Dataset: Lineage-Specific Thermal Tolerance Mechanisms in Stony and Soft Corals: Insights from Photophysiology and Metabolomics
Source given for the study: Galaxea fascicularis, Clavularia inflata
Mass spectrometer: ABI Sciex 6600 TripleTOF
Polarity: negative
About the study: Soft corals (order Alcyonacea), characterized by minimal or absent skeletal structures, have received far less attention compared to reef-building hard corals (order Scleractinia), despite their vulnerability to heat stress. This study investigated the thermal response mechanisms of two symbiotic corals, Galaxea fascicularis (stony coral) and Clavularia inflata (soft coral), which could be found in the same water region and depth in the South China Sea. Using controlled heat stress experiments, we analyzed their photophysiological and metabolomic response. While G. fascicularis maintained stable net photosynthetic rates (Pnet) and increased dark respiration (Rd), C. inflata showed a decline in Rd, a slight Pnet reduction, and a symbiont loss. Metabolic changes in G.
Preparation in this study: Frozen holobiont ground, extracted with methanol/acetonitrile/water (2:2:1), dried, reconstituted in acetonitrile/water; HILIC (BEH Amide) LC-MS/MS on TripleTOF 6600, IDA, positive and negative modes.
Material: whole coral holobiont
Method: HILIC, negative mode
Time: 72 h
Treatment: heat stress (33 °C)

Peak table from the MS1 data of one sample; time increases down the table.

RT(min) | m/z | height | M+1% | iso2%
1.85 | 232.028 | 1.1e4 | - | -
1.85 | 910.579 | 1.0e4 | - | -
1.85 | 317.209 | 7.9e3 | - | -
1.85 | 583.356 | 7.2e3 | - | -
1.85 | 376.116 | 6.9e3 | - | -
1.85 | 796.242 | 6.7e3 | - | -
1.85 | 839.589 | 6.6e3 | - | -
1.85 | 572.170 | 5.9e3 | - | -
1.85 | 289.067 | 5.6e3 | - | -
1.85 | 346.092 | 5.6e3 | - | -
1.85 | 160.038 | 5.2e3 | - | -
1.85 | 183.075 | 5.0e3 | - | -
1.85 | 485.271 | 4.7e3 | - | -
1.85 | 177.038 | 4.3e3 | - | -
1.85 | 836.579 | 4.1e3 | - | -
1.85 | 328.112 | 3.5e3 | - | -
1.87 | 323.097 | 4.4e4 | - | -
1.87 | 522.271 | 2.3e4 | - | -
1.87 | 791.558 | 1.5e4 | 57 | -
1.87 | 350.107 | 1.4e4 | - | -
1.87 | 310.110 | 1.1e4 | - | -
1.87 | 625.343 | 9.2e3 | - | -
1.87 | 175.024 | 8.7e3 | - | -
1.87 | 191.019 | 7.7e3 | - | -
1.87 | 579.190 | 7.3e3 | - | -
1.87 | 476.132 | 6.3e3 | - | -
1.87 | 1015.651 | 6.0e3 | - | -
1.87 | 651.359 | 5.3e3 | - | -
1.87 | 928.622 | 5.3e3 | - | -
1.87 | 1059.643 | 5.2e3 | - | -
1.87 | 364.086 | 4.4e3 | - | -
1.87 | 168.014 | 3.8e3 | - | -
1.87 | 295.094 | 3.8e3 | - | -
1.88 | 274.057 | 2.3e4 | - | -
1.88 | 287.070 | 1.1e4 | - | -
1.88 | 601.179 | 8.4e3 | - | -
1.88 | 809.576 | 4.5e3 | - | -
1.88 | 567.152 | 4.3e3 | - | -
1.88 | 277.079 | 3.7e3 | - | -
1.88 | 248.017 | 3.1e3 | - | -
1.88 | 397.184 | 2.7e3 | - | -
1.89 | 182.048 | 3.1e4 | 11 | -
1.89 | 243.043 | 2.7e4 | 14 | -
1.89 | 276.071 | 1.8e4 | - | -
1.89 | 866.583 | 1.4e4 | - | -
1.89 | 345.086 | 7.5e3 | - | -
1.90 | 789.544 | 1.9e4 | - | -
1.90 | 786.568 | 1.7e4 | 48 | -
1.90 | 840.579 | 1.5e4 | 52 | -
1.90 | 365.195 | 1.5e4 | - | -
1.90 | 762.526 | 1.3e4 | 50 | 65
1.90 | 810.559 | 1.2e4 | 79 | -
1.90 | 804.548 | 1.2e4 | 41 | -
1.90 | 317.211 | 1.2e4 | - | -
1.90 | 766.563 | 7.4e3 | - | -
1.90 | 915.589 | 6.5e3 | - | -
1.90 | 801.544 | 5.8e3 | - | -
1.90 | 547.230 | 4.7e3 | - | -
1.90 | 374.101 | 4.6e3 | - | -
1.90 | 187.053 | 4.4e3 | - | -
1.90 | 279.121 | 3.3e3 | - | -
1.90 | 121.029 | 2.9e3 | - | -
1.91 | 868.575 | 4.4e4 | 51 | -
1.91 | 858.602 | 3.1e4 | - | -
1.91 | 802.550 | 2.4e4 | - | -
1.91 | 1015.560 | 9.1e3 | - | -
1.91 | 861.581 | 6.4e3 | - | -
1.91 | 570.321 | 6.1e3 | - | -
1.91 | 139.050 | 5.3e3 | - | -
1.91 | 344.143 | 5.3e3 | - | -
1.91 | 843.578 | 5.0e3 | - | -
1.91 | 970.574 | 3.7e3 | - | -
1.91 | 415.097 | 3.3e3 | - | -
1.91 | 990.549 | 3.2e3 | - | -
1.92 | 772.552 | 1.6e4 | 45 | -
1.92 | 162.022 | 9.5e3 | - | -
1.92 | 902.595 | 6.7e3 | 61 | -
1.92 | 199.054 | 2.9e3 | - | -
1.93 | 816.547 | 3.1e4 | 47 | -
1.93 | 138.021 | 1.8e4 | - | -
1.93 | 775.529 | 1.6e4 | 66 | -
1.93 | 368.098 | 1.0e4 | - | -
1.93 | 152.037 | 9.4e3 | - | -
1.93 | 838.562 | 8.0e3 | 45 | -
1.93 | 873.598 | 7.2e3 | 62 | -
1.93 | 681.483 | 5.0e3 | - | -
1.93 | 645.384 | 4.8e3 | - | -
1.93 | 1022.563 | 3.6e3 | - | -
1.93 | 1060.554 | 3.0e3 | - | -
1.93 | 707.502 | 2.9e3 | - | -
1.94 | 366.194 | 1.7e4 | - | -
1.94 | 483.268 | 1.5e4 | 26 | -
1.94 | 842.580 | 1.3e4 | - | -
1.94 | 342.120 | 1.1e4 | - | -
1.94 | 929.523 | 1.0e4 | - | -
1.94 | 228.077 | 8.9e3 | - | -
1.94 | 673.340 | 7.8e3 | - | -
1.94 | 862.568 | 6.5e3 | - | -
1.94 | 212.057 | 6.1e3 | - | -
1.94 | 736.524 | 4.2e3 | - | -
1.94 | 740.504 | 3.9e3 | - | -
1.94 | 603.337 | 3.6e3 | - | -
1.94 | 458.121 | 3.1e3 | - | -
1.95 | 932.542 | 3.8e4 | 55 | 22
1.95 | 381.263 | 3.4e4 | 26 | -
1.95 | 1035.549 | 2.2e4 | 60 | 34
1.95 | 800.571 | 2.0e4 | - | -
1.95 | 798.556 | 1.5e4 | 51 | -
1.95 | 815.564 | 1.4e4 | - | -
1.95 | 844.589 | 1.3e4 | 48 | 59
1.95 | 969.543 | 1.1e4 | - | -
1.95 | 711.191 | 7.2e3 | 56 | -
1.95 | 989.545 | 5.9e3 | - | -
1.95 | 379.246 | 5.3e3 | - | -
1.95 | 485.235 | 4.9e3 | - | -
1.95 | 499.119 | 3.8e3 | - | -
1.95 | 633.351 | 3.6e3 | - | -
1.95 | 848.592 | 3.6e3 | - | -
1.95 | 1033.535 | 3.4e3 | - | -
1.95 | 284.266 | 3.3e3 | - | -
1.95 | 236.075 | 2.9e3 | - | -
1.95 | 237.082 | 2.6e3 | - | -
1.96 | 144.012 | 1.8e4 | - | -
1.96 | 155.077 | 6.6e3 | - | -
1.96 | 377.152 | 2.6e3 | - | -
1.98 | 991.558 | 4.3e4 | 57 | -
1.98 | 394.294 | 3.5e4 | 26 | -
1.98 | 1019.575 | 1.5e4 | - | -
1.98 | 323.018 | 6.3e3 | - | -
1.98 | 856.531 | 4.0e3 | - | -
1.98 | 186.042 | 2.5e3 | - | -
1.99 | 505.338 | 4.5e4 | 29 | -
1.99 | 802.583 | 2.5e4 | - | -
1.99 | 816.564 | 2.0e4 | 52 | -
1.99 | 995.540 | 1.7e4 | - | -
1.99 | 605.353 | 1.5e4 | 38 | -
1.99 | 267.123 | 1.3e4 | - | -
1.99 | 94.980 | 1.1e4 | - | -
1.99 | 909.549 | 1.0e4 | 56 | -
1.99 | 801.576 | 8.5e3 | - | -
1.99 | 930.528 | 6.1e3 | - | -
1.99 | 242.175 | 5.7e3 | - | -
1.99 | 341.087 | 5.6e3 | - | -
1.99 | 845.600 | 5.4e3 | - | -
1.99 | 587.346 | 4.6e3 | - | -
1.99 | 912.567 | 4.1e3 | - | -
1.99 | 559.310 | 3.9e3 | - | -
1.99 | 155.040 | 3.6e3 | - | -
1.99 | 233.054 | 2.9e3 | - | -
2.00 | 261.087 | 2.1e4 | 15 | -
2.00 | 818.582 | 1.5e4 | 54 | -
2.00 | 967.518 | 1.3e4 | 59 | -
2.00 | 739.427 | 1.3e4 | 42 | -
2.00 | 772.507 | 7.4e3 | - | -
2.00 | 156.012 | 5.5e3 | - | -
2.00 | 215.081 | 5.2e3 | - | -
2.00 | 220.028 | 4.1e3 | - | -
2.00 | 504.323 | 3.7e3 | - | -
2.00 | 335.087 | 3.1e3 | - | -
2.00 | 821.563 | 2.8e3 | - | -
2.00 | 137.060 | 2.6e3 | - | -
2.01 | 373.070 | 2.1e4 | 16 | -
2.01 | 804.600 | 1.6e4 | - | -
2.01 | 607.179 | 1.5e4 | 56 | 31
2.01 | 237.033 | 1.4e4 | - | -
2.01 | 776.572 | 6.6e3 | - | -
2.01 | 971.546 | 6.5e3 | - | -
2.01 | 623.358 | 6.4e3 | - | -
2.01 | 907.540 | 5.7e3 | 75 | -
2.01 | 792.248 | 5.3e3 | 60 | -
2.01 | 999.553 | 4.7e3 | - | -
2.01 | 970.530 | 4.3e3 | - | -
2.01 | 683.361 | 3.9e3 | - | -
2.01 | 239.063 | 3.7e3 | - | -
2.01 | 523.255 | 3.7e3 | - | -
2.01 | 162.052 | 3.6e3 | - | -
2.01 | 251.102 | 3.6e3 | - | -
2.01 | 567.139 | 3.4e3 | - | -
2.01 | 550.310 | 3.2e3 | - | -
2.01 | 841.587 | 3.1e3 | - | -
2.01 | 546.337 | 3.0e3 | - | -
2.01 | 368.115 | 2.9e3 | - | -
2.01 | 485.172 | 2.9e3 | - | -
2.01 | 171.055 | 2.9e3 | - | -
2.01 | 343.124 | 2.5e3 | - | -
2.02 | 667.202 | 4.1e4 | 56 | -
2.02 | 252.053 | 3.3e4 | - | -
2.02 | 234.075 | 2.0e4 | - | -
2.02 | 202.070 | 1.3e4 | - | -
2.02 | 527.253 | 1.1e4 | 30 | -
2.02 | 87.008 | 1.0e4 | - | -
2.02 | 166.017 | 8.6e3 | - | -
2.02 | 153.066 | 6.9e3 | - | -
2.02 | 670.201 | 6.1e3 | - | -
2.02 | 292.099 | 6.0e3 | - | -
2.02 | 126.055 | 5.4e3 | - | -
2.02 | 430.131 | 4.3e3 | - | -
2.02 | 343.222 | 4.3e3 | - | -
2.02 | 202.019 | 4.0e3 | - | -
2.02 | 513.133 | 3.5e3 | - | -
